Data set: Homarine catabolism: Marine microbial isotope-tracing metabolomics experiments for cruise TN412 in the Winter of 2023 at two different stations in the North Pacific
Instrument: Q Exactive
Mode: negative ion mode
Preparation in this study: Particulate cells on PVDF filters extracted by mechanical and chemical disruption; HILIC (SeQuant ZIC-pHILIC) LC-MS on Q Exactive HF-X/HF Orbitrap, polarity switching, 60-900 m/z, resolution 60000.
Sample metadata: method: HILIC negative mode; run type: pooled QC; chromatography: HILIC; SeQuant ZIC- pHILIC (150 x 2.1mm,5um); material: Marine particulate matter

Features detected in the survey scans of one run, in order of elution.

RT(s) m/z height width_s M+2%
551 93.045 9.5e4 11 -
552 144.975 2.1e5 4 -
552 268.925 1.5e5 7 -
553 88.987 4.0e4 29 -
554 170.996 1.1e5 58 -
555 253.093 1.7e5 12 -
555 154.947 1.7e5 12 -
555 161.045 4.5e4 7 -
555 96.984 3.5e4 12 -
556 95.979 1.6e5 128 -
557 194.906 9.1e4 18 -
557 284.268 4.7e4 18 -
557 212.133 4.2e4 23 -
557 194.939 3.8e4 9 -
557 293.176 3.4e4 16 -
557 312.012 1.4e5 46 -
557 250.037 5.7e4 26 -
557 262.908 4.9e4 12 -
557 244.906 2.7e4 5 -
557 77.968 2.7e4 7 -
558 272.019 9.1e4 60 -
558 275.075 4.7e4 9 -
558 212.876 3.2e4 12 -
559 156.942 5.5e4 31 -
559 226.956 3.4e4 10 -
561 116.071 6.3e4 17 -
562 417.976 5.0e4 16 -
562 146.045 4.9e4 12 -
564 61.001 1.4e5 7 -
564 101.023 3.7e4 14 -
566 163.896 1.4e5 6 -
566 151.025 1.2e5 16 -
566 226.873 5.5e4 6 -
566 224.875 4.9e4 6 -
566 61.009 4.4e4 6 -
566 164.899 3.8e4 6 -
566 124.072 2.6e4 12 -
567 165.894 1.3e5 6 -
567 269.961 5.3e4 7 -
568 120.908 9.1e4 9 -
